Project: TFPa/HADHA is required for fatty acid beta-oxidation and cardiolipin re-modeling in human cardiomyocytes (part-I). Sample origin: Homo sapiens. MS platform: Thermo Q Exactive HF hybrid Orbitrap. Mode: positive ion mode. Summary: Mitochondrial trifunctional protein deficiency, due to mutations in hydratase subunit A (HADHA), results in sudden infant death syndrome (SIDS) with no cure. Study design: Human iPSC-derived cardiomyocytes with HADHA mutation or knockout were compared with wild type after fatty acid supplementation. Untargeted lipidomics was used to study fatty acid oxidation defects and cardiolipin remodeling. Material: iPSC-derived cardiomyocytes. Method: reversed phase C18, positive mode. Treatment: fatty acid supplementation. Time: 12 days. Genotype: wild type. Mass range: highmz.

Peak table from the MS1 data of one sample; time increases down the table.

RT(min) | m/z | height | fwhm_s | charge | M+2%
4.94 | 1255.7887 | 3.4e6 | 4 | 1 | 29
4.94 | 1538.6165 | 2.7e6 | 4 | 1 | 27
4.94 | 1527.6195 | 2.6e6 | 3 | 1 | 18
4.94 | 1475.1518 | 2.4e6 | 3 | 1 | 53
4.94 | 1528.1241 | 1.9e6 | 3 | 2 | -
4.94 | 1515.9044 | 1.8e6 | 3 | 1 | 55
4.94 | 1549.1060 | 9.0e5 | 8 | - | -
4.94 | 1552.6323 | 8.9e5 | 4 | 2 | -
4.94 | 1916.8989 | 8.7e5 | 3 | 2 | -
4.94 | 1543.5889 | 7.6e5 | 4 | 1 | 20
4.94 | 1914.3866 | 5.8e5 | 3 | 2 | -
4.94 | 1930.8941 | 4.3e5 | 4 | 2 | -
4.94 | 1945.8897 | 4.2e5 | 3 | 1 | -
4.94 | 1895.4057 | 4.1e5 | 2 | - | -
4.94 | 1905.8948 | 4.0e5 | 3 | 2 | -
4.94 | 1535.1036 | 3.6e5 | 6 | 2 | -
4.94 | 1554.6143 | 3.2e5 | 4 | - | -
4.94 | 1487.0920 | 3.0e5 | 3 | - | -
4.94 | 1912.8692 | 2.8e5 | 5 | 1 | -
4.94 | 1547.6041 | 2.7e5 | 3 | - | -
4.94 | 1949.3799 | 2.7e5 | 7 | - | -
4.94 | 1631.1441 | 2.6e5 | 3 | - | -
4.95 | 1554.1107 | 5.4e5 | 4 | - | -
4.95 | 1920.8962 | 3.0e5 | 4 | - | -
4.95 | 1897.4073 | 2.6e5 | 3 | - | -
4.95 | 1946.3745 | 2.5e5 | 3 | 2 | -
4.96 | 1551.6188 | 6.6e5 | 2 | - | -
4.96 | 1930.3962 | 3.4e5 | 3 | - | -
4.96 | 1581.5916 | 3.1e5 | 4 | 1 | -
4.96 | 1578.6102 | 2.9e5 | 5 | - | -
4.96 | 1960.3729 | 2.9e5 | 4 | - | -
4.96 | 1258.7933 | 2.7e5 | 4 | - | -
4.97 | 1542.1473 | 2.9e7 | 3 | 1 | 48
4.97 | 1498.0854 | 6.7e6 | 3 | 1 | 46
4.97 | 1565.1347 | 2.7e6 | 3 | - | -
4.97 | 1277.7703 | 1.6e6 | 3 | 1 | 27
4.97 | 1542.5891 | 4.5e5 | 4 | - | -
4.97 | 1542.3722 | 3.2e5 | 3 | - | -
4.98 | 1593.1710 | 2.2e6 | 6 | 1 | 18
4.98 | 1521.0686 | 1.9e6 | 3 | 1 | 26
4.98 | 1532.1034 | 4.3e5 | 3 | 1 | -
4.98 | 1555.6102 | 3.8e5 | 7 | 2 | -
4.99 | 1528.0379 | 7.1e5 | 5 | 1 | -
4.99 | 1552.0358 | 4.4e5 | 3 | 1 | -
4.99 | 1579.0679 | 3.5e5 | 7 | - | -
5.00 | 1480.0378 | 3.6e6 | 3 | 1 | 48
5.00 | 1618.1838 | 1.3e6 | 4 | 1 | 55
5.00 | 1575.1276 | 4.0e5 | 3 | - | -
5.01 | 1568.1639 | 3.2e7 | 3 | 1 | 48
5.01 | 1524.1013 | 1.2e7 | 3 | 1 | 47
5.01 | 1546.0771 | 4.1e6 | 4 | 1 | -
5.01 | 1590.1455 | 2.5e6 | 4 | 1 | -
5.01 | 1502.0179 | 1.0e6 | 3 | 1 | 52
5.01 | 1504.1287 | 7.3e5 | 3 | 1 | 33
5.01 | 1581.1031 | 5.0e5 | 5 | 1 | -
5.01 | 1559.1326 | 5.0e5 | 2 | 1 | 40
5.01 | 1546.5859 | 4.7e5 | 2 | 1 | -
5.01 | 1569.6181 | 3.5e5 | 3 | - | -
5.01 | 1515.0599 | 3.5e5 | 3 | - | -
5.01 | 1568.3936 | 3.1e5 | 3 | 1 | 48
5.01 | 1579.6358 | 3.1e5 | 3 | 1 | -
5.01 | 1557.5872 | 2.7e5 | 4 | - | -
5.03 | 1629.0979 | 6.3e5 | 2 | 1 | 58
5.03 | 1673.1630 | 3.9e5 | 2 | 1 | 50
5.03 | 1651.0810 | 3.0e5 | 2 | 1 | 58
5.03 | 1695.1467 | 2.6e5 | 2 | 1 | 67
5.03 | 1506.0518 | 1.3e6 | 3 | 1 | 47
5.05 | 1677.0982 | 4.8e5 | 3 | 1 | 64
5.06 | 1532.0730 | 9.6e6 | 1 | 1 | 47
5.06 | 1554.0578 | 2.7e6 | 3 | 1 | 52
5.06 | 1655.1133 | 1.3e6 | 3 | 1 | 57
5.06 | 1576.0359 | 4.4e5 | 3 | 1 | -
5.06 | 1329.8034 | 2.6e5 | 4 | - | -
5.08 | 1572.0994 | 2.4e6 | 5 | 1 | -
5.08 | 1482.0606 | 2.2e6 | 3 | 1 | 44
5.08 | 1504.0367 | 5.2e5 | 3 | 1 | -
5.08 | 1548.1183 | 4.2e5 | 3 | - | -
5.08 | 1955.8766 | 3.0e5 | 4 | 1 | 79
5.08 | 1957.3727 | 2.9e5 | 2 | - | -
5.08 | 1574.5837 | 2.9e5 | 3 | 1 | 53
5.08 | 1955.3755 | 2.6e5 | 3 | - | -
5.09 | 1594.0714 | 4.3e5 | 6 | 1 | -
5.10 | 1550.1475 | 2.3e7 | 3 | 1 | 49
5.10 | 1568.1640 | 1.2e7 | 3 | 1 | 51
5.10 | 1533.1469 | 9.5e6 | 1 | - | -
5.10 | 1576.1702 | 2.7e6 | 4 | - | -
5.10 | 1500.1018 | 1.9e6 | 3 | 1 | 44
5.10 | 1535.1344 | 1.5e6 | 3 | 1 | -
5.10 | 1594.1706 | 1.2e6 | 3 | 1 | 29
5.10 | 1590.1503 | 1.1e6 | 3 | 1 | -
5.10 | 1514.0675 | 8.3e5 | 3 | - | -
5.10 | 1522.0844 | 6.1e5 | 3 | 1 | -
5.10 | 1512.1294 | 4.8e5 | 3 | 1 | -
5.10 | 1530.1443 | 4.2e5 | 3 | 1 | -
5.10 | 1563.0890 | 3.6e5 | 4 | 2 | -
5.10 | 1573.6134 | 2.9e5 | 3 | - | -
5.10 | 1580.0863 | 8.4e5 | 6 | 1 | -
5.11 | 1603.0841 | 3.0e5 | 5 | 1 | -
5.12 | 1559.1629 | 1.2e6 | 2 | - | -
5.12 | 1598.1373 | 7.1e5 | 4 | 1 | -
5.12 | 1620.1088 | 3.2e5 | 3 | 1 | -
5.13 | 1577.1739 | 2.6e6 | 4 | - | -
5.13 | 1628.1129 | 1.0e6 | 3 | 1 | 59
5.13 | 1652.1127 | 6.6e5 | 3 | 1 | 48
5.13 | 1596.1909 | 5.2e5 | 3 | 1 | -
5.13 | 1508.0970 | 4.4e5 | 3 | 1 | -
5.13 | 1530.0594 | 3.9e5 | 4 | 1 | -
5.13 | 1650.0930 | 3.7e5 | 4 | 1 | -
5.13 | 1528.1282 | 3.5e5 | 2 | - | -
5.13 | 1209.7820 | 3.4e5 | 4 | 1 | 30
5.13 | 1602.0762 | 3.1e5 | 6 | - | -
5.14 | 1584.1770 | 5.4e5 | 4 | 1 | 48
5.14 | 1549.1108 | 3.2e5 | 3 | - | -
5.15 | 1557.0975 | 9.4e5 | 3 | 1 | -
5.15 | 1485.0735 | 3.8e5 | 3 | 1 | 15
5.15 | 1602.1784 | 7.8e5 | 3 | 1 | 50
5.16 | 1578.0761 | 3.4e5 | 4 | 1 | -
5.16 | 1620.2004 | 2.8e5 | 3 | 1 | 42
5.17 | 1560.1779 | 1.1e6 | 2 | 1 | -
5.18 | 1510.1603 | 2.4e6 | 3 | 1 | 45
5.18 | 1536.1757 | 1.8e6 | 4 | - | -
5.18 | 1553.1737 | 1.7e6 | 3 | 1 | -
5.18 | 1526.1537 | 8.3e5 | 3 | 1 | 43
5.18 | 1532.1276 | 4.5e5 | 3 | 1 | -
5.18 | 1508.1273 | 2.6e5 | 3 | - | -
5.20 | 1484.1415 | 8.6e5 | 3 | 1 | 58
5.20 | 1513.1704 | 3.8e5 | 5 | - | -
5.21 | 1537.1792 | 1.6e6 | 4 | 1 | -
5.21 | 1261.8166 | 4.7e5 | 3 | 1 | 30
5.23 | 1499.1867 | 2.0e6 | 2 | 1 | 46
5.23 | 1473.1712 | 1.5e6 | 2 | 1 | 49
5.23 | 1562.1892 | 1.3e6 | 3 | 1 | 65
5.23 | 1588.2044 | 1.1e6 | 2 | 1 | 52
5.23 | 1485.1906 | 5.7e5 | 1 | - | -
5.23 | 1499.0908 | 3.9e5 | 2 | - | -
5.23 | 1548.1900 | 3.5e5 | 2 | - | -
5.23 | 1642.1539 | 3.5e5 | 1 | 1 | 40
5.23 | 1539.1831 | 3.4e5 | 5 | - | -
5.23 | 1523.1894 | 2.9e5 | 2 | 1 | -
5.24 | 1462.2048 | 4.9e6 | 2 | 1 | 44
5.24 | 1525.2053 | 3.6e6 | 2 | 1 | 47
5.24 | 1477.1075 | 2.8e6 | 2 | 1 | 46
5.24 | 1604.1997 | 1.8e6 | 3 | 1 | 55
5.24 | 1578.1844 | 1.3e6 | 3 | 1 | 54
5.24 | 1613.0992 | 1.3e6 | 3 | 1 | 51
5.24 | 1515.1834 | 1.1e6 | 3 | 1 | 41
5.24 | 1639.1166 | 8.2e5 | 2 | 1 | 51
5.24 | 1540.0890 | 6.2e5 | 6 | 1 | -
5.24 | 1635.0796 | 2.8e5 | 2 | 1 | 61
5.25 | 1541.1994 | 4.6e6 | 3 | 1 | 49
5.25 | 1518.1355 | 4.2e6 | 6 | 1 | 51
5.25 | 1492.1126 | 1.5e6 | 5 | 1 | -
5.25 | 1490.0598 | 7.9e5 | 4 | 1 | -
5.25 | 1538.0780 | 5.8e5 | 5 | - | -
5.25 | 1477.6089 | 4.3e5 | 2 | - | -
5.25 | 1836.3310 | 3.5e5 | 3 | - | -
5.25 | 1517.0992 | 3.4e5 | 3 | - | -
5.25 | 1473.5705 | 2.8e5 | 3 | 1 | -
5.25 | 1556.0983 | 9.4e5 | 4 | 1 | 69
5.25 | 1836.8337 | 3.2e5 | 3 | - | -
5.25 | 1470.5351 | 2.6e5 | 3 | 1 | -
5.26 | 1455.1261 | 1.9e7 | 4 | 1 | 44
5.26 | 1508.1043 | 4.3e6 | 4 | 1 | -
5.26 | 1620.1932 | 3.3e6 | 4 | 1 | 55
5.26 | 1470.0280 | 2.7e6 | 4 | 1 | 50
5.26 | 1594.1784 | 1.3e6 | 4 | 1 | 49
5.26 | 1466.0604 | 1.3e6 | 3 | 1 | -
5.26 | 1563.0794 | 4.5e5 | 3 | - | -
5.26 | 1832.2911 | 3.8e5 | 3 | 2 | -
5.27 | 1448.0494 | 7.7e7 | 4 | 1 | 44
5.27 | 1534.1211 | 2.2e7 | 3 | 1 | 49
5.27 | 1820.7947 | 2.8e5 | 3 | 2 | -
5.28 | 1837.3330 | 3.1e5 | 4 | - | -
5.28 | 1826.3213 | 2.6e5 | 3 | - | -
5.29 | 1465.1679 | 7.3e6 | 3 | 1 | 41
5.29 | 1539.0766 | 8.4e5 | 5 | - | -
5.29 | 1494.1220 | 7.8e5 | 5 | - | -
5.29 | 1530.1787 | 6.7e5 | 2 | - | -
5.29 | 1555.1868 | 6.5e5 | 4 | - | -
5.29 | 1586.0671 | 3.0e5 | 2 | 1 | -
5.29 | 1826.8159 | 2.6e5 | 3 | - | -
5.30 | 1458.0903 | 6.2e7 | 3 | 1 | 43
5.30 | 1474.0626 | 2.4e7 | 4 | 1 | 48
5.30 | 1544.1625 | 1.9e7 | 3 | 1 | 51
5.30 | 1564.0942 | 7.9e6 | 3 | 1 | 51
5.30 | 1560.1370 | 2.8e6 | 4 | 1 | 44
5.30 | 1480.0677 | 2.3e6 | 3 | 1 | 40
5.30 | 1496.0437 | 6.3e5 | 3 | 1 | 76
5.30 | 1514.1513 | 3.1e5 | 2 | - | -
5.30 | 1568.1607 | 2.8e5 | 6 | 1 | -
5.31 | 1478.1604 | 2.2e6 | 3 | 1 | 44
5.31 | 1680.1406 | 4.7e5 | 3 | 1 | 67
5.31 | 1589.0928 | 4.2e5 | 4 | - | -
5.32 | 1468.1325 | 1.4e8 | 4 | 1 | 43
5.32 | 1574.1346 | 2.7e6 | 4 | 1 | 51
5.32 | 1468.3455 | 1.2e6 | 3 | 1 | -
5.32 | 1599.1387 | 4.2e5 | 3 | - | -
5.32 | 1862.8750 | 3.6e5 | 2 | - | -
5.33 | 1484.1052 | 7.1e7 | 3 | 1 | 46
5.33 | 1500.0782 | 2.6e7 | 4 | 1 | 45
